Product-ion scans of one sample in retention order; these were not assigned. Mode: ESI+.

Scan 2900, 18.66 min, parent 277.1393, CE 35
145.054|2
162.863|8
180.209|2
259.997|100
261.141|9

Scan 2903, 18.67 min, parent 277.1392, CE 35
98.000|3
140.118|2
144.976|2
162.920|9
180.047|2
260.004|100
261.113|7

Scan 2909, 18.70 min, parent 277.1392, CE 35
97.969|14
144.975|3
162.956|8
180.121|2
260.000|100
261.112|7

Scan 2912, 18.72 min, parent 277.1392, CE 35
98.027|27
162.957|8
259.999|100
261.039|8

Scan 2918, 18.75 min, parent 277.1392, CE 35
98.007|69
99.117|2
163.007|4
260.002|100
261.083|9

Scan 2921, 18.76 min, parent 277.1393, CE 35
97.956|89
163.085|2
180.101|2
260.020|100
261.075|9

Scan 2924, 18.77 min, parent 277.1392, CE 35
97.971|100
180.090|3
260.044|95
261.176|5

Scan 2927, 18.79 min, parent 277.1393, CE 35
97.992|100
99.080|4
180.113|2
260.113|88
261.068|7

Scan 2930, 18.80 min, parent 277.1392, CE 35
97.947|100
99.035|3
260.056|92
261.183|4

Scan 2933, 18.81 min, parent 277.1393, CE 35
97.963|100
99.077|2
260.086|86
261.147|6

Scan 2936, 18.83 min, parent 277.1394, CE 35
97.999|100
99.060|3
180.164|3
260.131|77
261.187|6

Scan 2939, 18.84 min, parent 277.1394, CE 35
98.032|100
99.041|3
260.079|87
261.163|6

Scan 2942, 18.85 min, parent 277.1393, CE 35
98.018|100
180.131|2
260.094|76
261.210|4

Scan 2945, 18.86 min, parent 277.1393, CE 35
98.029|100
99.086|2
180.082|2
260.115|77
261.101|7

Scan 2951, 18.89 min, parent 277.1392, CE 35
98.089|100
99.130|5
180.225|3
260.094|89
261.226|8

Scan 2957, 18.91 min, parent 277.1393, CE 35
97.984|100
99.110|5
180.149|3
260.072|74
261.199|8

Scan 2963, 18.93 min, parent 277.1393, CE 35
98.056|100
99.131|3
180.109|2
260.116|83
261.179|6

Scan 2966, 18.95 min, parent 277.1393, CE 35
98.017|100
99.112|4
180.068|2
260.076|84
261.190|6

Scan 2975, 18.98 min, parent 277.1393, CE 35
97.976|100
98.965|3
260.112|84
261.211|4

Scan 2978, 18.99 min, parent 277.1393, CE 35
98.036|100
99.104|4
179.951|3
260.059|85
261.100|10

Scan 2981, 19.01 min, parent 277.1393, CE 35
98.023|100
99.063|2
180.125|2
260.083|87
261.198|9

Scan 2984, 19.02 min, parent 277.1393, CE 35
97.973|100
99.107|3
260.156|78
261.132|6

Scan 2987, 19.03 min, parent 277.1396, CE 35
98.013|100
99.097|2
179.995|2
260.109|77
261.148|5

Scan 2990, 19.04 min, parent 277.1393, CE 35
98.023|100
99.089|2
260.121|84
261.247|4

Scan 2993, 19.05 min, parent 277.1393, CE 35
97.955|100
98.998|3
260.102|77
261.105|6

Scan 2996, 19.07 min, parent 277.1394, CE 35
98.024|100
260.131|86
261.207|4

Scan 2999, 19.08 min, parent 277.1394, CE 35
97.942|100
99.110|2
180.121|2
260.084|77
261.155|5

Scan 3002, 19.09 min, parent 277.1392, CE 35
97.957|100
98.938|2
180.067|2
260.077|82
261.177|5

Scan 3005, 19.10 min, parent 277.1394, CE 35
98.002|100
99.053|2
260.104|79
261.164|4

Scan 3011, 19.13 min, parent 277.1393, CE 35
98.031|100
99.027|2
180.126|2
260.125|83
261.220|6

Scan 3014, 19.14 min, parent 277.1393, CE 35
97.996|100
98.987|3
180.088|2
260.077|82
261.128|5

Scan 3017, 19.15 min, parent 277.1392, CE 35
97.970|100
179.983|2
260.061|83
261.159|4

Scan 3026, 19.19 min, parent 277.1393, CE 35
97.941|100
99.048|2
260.053|79
261.142|6

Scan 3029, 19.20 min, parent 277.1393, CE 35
97.997|100
99.062|3
180.024|2
260.099|77
261.080|6

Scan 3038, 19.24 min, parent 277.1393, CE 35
98.008|100
180.123|2
260.059|90
261.185|5

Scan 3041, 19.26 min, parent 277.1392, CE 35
97.987|100
99.119|3
260.104|87
261.140|7

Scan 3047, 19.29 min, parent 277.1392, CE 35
98.086|100
99.135|2
180.177|2
260.090|88
261.220|7

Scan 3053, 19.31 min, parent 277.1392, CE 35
98.000|100
260.108|86
261.115|6

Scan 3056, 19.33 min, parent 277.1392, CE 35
98.005|100
99.077|2
180.077|2
260.086|99
261.154|6

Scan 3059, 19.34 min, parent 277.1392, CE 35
98.017|100
99.053|3
260.086|89
261.073|7

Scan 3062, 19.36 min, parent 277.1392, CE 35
98.066|100
99.109|3
180.011|2
260.059|89
261.060|9

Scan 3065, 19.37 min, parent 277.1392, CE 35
97.949|100
99.052|2
180.060|3
260.057|89
261.037|6

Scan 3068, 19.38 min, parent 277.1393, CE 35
97.991|100
99.100|3
180.079|2
260.088|98
261.195|6

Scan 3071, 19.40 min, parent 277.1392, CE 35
98.019|100
180.134|2
260.086|89
261.195|5

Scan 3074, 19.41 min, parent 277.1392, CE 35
97.977|100
98.987|3
180.041|3
260.062|97
261.100|6

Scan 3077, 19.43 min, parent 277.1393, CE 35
97.938|100
99.002|3
180.068|2
260.096|88
261.110|9

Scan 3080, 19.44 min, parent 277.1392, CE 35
97.996|100
99.064|2
180.109|2
260.112|99
261.156|7

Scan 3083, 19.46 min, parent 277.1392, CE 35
97.992|100
99.036|3
260.105|95
261.203|8

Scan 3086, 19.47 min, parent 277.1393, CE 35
97.968|100
99.057|4
180.023|2
260.040|100
261.116|6

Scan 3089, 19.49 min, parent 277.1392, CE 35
98.030|100
180.119|3
260.034|98
261.152|5

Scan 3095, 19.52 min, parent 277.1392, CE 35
97.974|100
162.862|2
180.089|3
260.056|94
261.193|3

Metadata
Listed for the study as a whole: Lotus japonicus, blank sample
MS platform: LTQ-FT (Thermo Fisher Scientific)
Sample: tissue: flower; ecotype: MG-20; organism: Lotus japonicus
Dataset: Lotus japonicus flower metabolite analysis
